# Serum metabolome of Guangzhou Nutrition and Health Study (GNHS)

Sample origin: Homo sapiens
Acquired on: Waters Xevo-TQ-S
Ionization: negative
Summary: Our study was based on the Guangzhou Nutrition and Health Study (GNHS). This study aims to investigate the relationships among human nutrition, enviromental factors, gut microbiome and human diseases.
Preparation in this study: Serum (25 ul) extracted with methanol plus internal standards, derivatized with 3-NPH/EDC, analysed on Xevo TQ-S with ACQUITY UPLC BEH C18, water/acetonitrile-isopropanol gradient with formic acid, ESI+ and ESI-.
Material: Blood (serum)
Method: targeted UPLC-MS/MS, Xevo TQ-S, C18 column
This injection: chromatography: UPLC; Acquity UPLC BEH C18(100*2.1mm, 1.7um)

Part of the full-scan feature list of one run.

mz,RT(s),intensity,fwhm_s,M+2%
614.100,429,3.1e2,2,-
443.100,436,1.3e4,4,-
596.100,436,4.3e4,3,-
600.100,455,1.6e6,3,-
596.100,455,8.8e6,3,-
596.100,468,1.8e4,2,-
596.100,476,9.2e3,2,-
